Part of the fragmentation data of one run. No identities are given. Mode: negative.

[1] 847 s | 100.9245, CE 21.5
strong (>30%): 100.9246
medium (5-30%): 70.9112

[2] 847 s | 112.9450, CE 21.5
strong (>30%): 68.9943
weak (<5%): 59.0487

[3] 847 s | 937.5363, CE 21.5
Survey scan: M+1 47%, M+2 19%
strong (>30%): 115.9194 158.9745
medium (5-30%): 74.9157 100.9322 213.9301 241.8127 265.7302 281.2731 369.7639 481.4956 718.8898
weak (<5%): 114.0103 125.0402

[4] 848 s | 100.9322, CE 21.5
strong (>30%): 100.9322
weak (<5%): 57.0330

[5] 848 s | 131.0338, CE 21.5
strong (>30%): 85.0645 87.0438 113.9247 131.0336
medium (5-30%): 86.8852

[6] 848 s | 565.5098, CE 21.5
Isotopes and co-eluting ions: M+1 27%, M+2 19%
strong (>30%): 55.9450 66.0394 505.2063 565.5015

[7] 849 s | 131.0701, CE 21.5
strong (>30%): 69.0665 87.0438 131.0701
medium (5-30%): 69.0624 85.0645 99.9244 113.9251
weak (<5%): 61.0450

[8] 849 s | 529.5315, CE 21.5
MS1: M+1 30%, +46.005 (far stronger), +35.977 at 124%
strong (>30%): 529.5331
medium (5-30%): 266.2490 499.5221
weak (<5%): 223.2068 240.2330 241.2170 244.2662 270.2821 273.2941 282.2434 288.2947 305.3199 481.5111 497.5064

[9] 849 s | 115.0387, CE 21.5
strong (>30%): 68.9721 68.9763 68.9942 99.9244
medium (5-30%): 97.9299
weak (<5%): 78.8804 79.9711

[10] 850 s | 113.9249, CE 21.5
strong (>30%): 68.9943 69.9976 113.9249
medium (5-30%): 97.9296

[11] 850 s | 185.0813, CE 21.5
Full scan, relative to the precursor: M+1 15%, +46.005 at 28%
strong (>30%): 68.9596 141.0909 185.0813
medium (5-30%): 123.0804 125.0957 140.8991 156.8939
weak (<5%): 121.1363 172.7945

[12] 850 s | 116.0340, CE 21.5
strong (>30%): 99.9244
medium (5-30%): 73.0279
weak (<5%): 100.9245

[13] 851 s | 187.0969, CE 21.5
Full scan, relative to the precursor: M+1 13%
strong (>30%): 125.0959 187.0969
weak (<5%): 59.0122 126.0991 142.8973 143.0703 143.1068 143.8978 158.8919 159.8929 161.1097 169.0861

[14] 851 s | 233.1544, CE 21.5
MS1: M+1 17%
strong (>30%): 233.1540
weak (<5%): 83.0485 106.9088 142.8367 159.0654 188.9416

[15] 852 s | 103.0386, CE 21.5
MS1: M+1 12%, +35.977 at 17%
strong (>30%): 57.0332
medium (5-30%): 59.0487 100.9248 103.0387

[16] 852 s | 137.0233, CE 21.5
strong (>30%): 93.0331 137.0233
medium (5-30%): 53.0125 96.8890 103.9561

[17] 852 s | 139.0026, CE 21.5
strong (>30%): 51.9503 95.0123 111.0074 139.0028
medium (5-30%): 67.0174 102.8777

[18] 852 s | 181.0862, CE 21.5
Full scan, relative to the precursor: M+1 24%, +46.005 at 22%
strong (>30%): 136.9823 137.0593 181.0859
medium (5-30%): 112.9841 139.0752

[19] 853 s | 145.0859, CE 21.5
strong (>30%): 100.9322 115.9194
medium (5-30%): 83.0489 99.0799 101.0594 116.9193 145.0859
weak (<5%): 58.9568 99.9242 101.9322 116.9276

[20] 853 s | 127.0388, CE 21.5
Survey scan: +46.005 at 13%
strong (>30%): 82.0067 83.0120 83.0487 127.0387

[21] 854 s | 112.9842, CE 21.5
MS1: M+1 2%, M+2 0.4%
strong (>30%): 68.9943
medium (5-30%): 112.9842
weak (<5%): 59.0488

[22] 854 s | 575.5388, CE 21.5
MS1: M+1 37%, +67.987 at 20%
strong (>30%): 529.5330
weak (<5%): 266.2485 270.2821 499.5230

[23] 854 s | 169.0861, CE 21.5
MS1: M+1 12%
strong (>30%): 125.0958 169.0862
medium (5-30%): 71.0487 97.0643 125.0595
weak (<5%): 126.0995

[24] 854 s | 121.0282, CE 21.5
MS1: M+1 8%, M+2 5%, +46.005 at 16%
strong (>30%): 121.0282
medium (5-30%): 70.6362
weak (<5%): 70.1850 94.0284 115.2515

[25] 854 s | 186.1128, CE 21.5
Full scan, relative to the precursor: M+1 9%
strong (>30%): 125.0959 186.1128
weak (<5%): 53.9348 56.9256 75.9028 115.0381 133.8281 142.0942 142.8971 158.8915 179.9987

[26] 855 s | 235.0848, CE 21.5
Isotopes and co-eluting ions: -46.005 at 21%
strong (>30%): 90.9322 103.9187 128.9847 145.0159 146.9589
medium (5-30%): 61.8874 75.9445 102.9323 106.9273 118.9863 145.9297 173.0104 176.0222 232.2104

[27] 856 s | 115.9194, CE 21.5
strong (>30%): 115.9194
medium (5-30%): 68.9359 99.9243

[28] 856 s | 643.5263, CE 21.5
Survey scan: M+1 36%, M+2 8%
strong (>30%): 112.9842
medium (5-30%): 68.9942

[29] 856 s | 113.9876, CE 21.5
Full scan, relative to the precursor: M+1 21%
strong (>30%): 68.9943 69.9976
medium (5-30%): 97.9298 113.9875
weak (<5%): 57.0331 59.0487

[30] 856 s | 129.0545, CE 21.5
strong (>30%): 85.0279 99.9242 101.0228 129.0542
medium (5-30%): 51.0001

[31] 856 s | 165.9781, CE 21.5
strong (>30%): 165.9780
weak (<5%): 65.0965 113.8877 122.0597

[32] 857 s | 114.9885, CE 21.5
strong (>30%): 68.9933 99.9243
medium (5-30%): 68.9974 71.0487 97.9299
weak (<5%): 58.0507 60.9117 71.0123

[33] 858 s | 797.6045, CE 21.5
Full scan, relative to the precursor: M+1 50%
strong (>30%): 288.2925 737.5832
medium (5-30%): 81.9561 241.2171 466.2967
weak (<5%): 77.0669 242.2198 423.0078 491.1067 640.5519

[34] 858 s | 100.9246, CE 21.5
strong (>30%): 100.9246
weak (<5%): 57.0331 65.9207

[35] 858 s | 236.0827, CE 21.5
strong (>30%): 176.0244 178.0400
medium (5-30%): 91.9299 99.0224 103.9189 174.0091 190.9290

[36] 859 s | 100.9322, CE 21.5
strong (>30%): 100.9322
weak (<5%): 72.8958

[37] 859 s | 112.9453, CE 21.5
strong (>30%): 68.9943
weak (<5%): 59.0487

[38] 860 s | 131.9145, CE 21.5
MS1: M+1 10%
strong (>30%): 115.9194
medium (5-30%): 100.9323
weak (<5%): 99.9244 103.0661

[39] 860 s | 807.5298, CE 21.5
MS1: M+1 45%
strong (>30%): 807.5296
weak (<5%): 65.9740 96.1009 99.0465 384.7433 392.2552 606.4886

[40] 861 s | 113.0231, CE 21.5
strong (>30%): 68.9943
weak (<5%): 59.0487

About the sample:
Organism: Solanum lycopersicum
Acquired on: Thermo Q Exactive Plus Orbitrap
Sample: material: roots; strain: Moneymaker; extract: isopropanol/chloroform/methanol lipid extraction; method: C30 reversed phase, negative mode; treatment: hypoxia (48 h waterlogging)
Study: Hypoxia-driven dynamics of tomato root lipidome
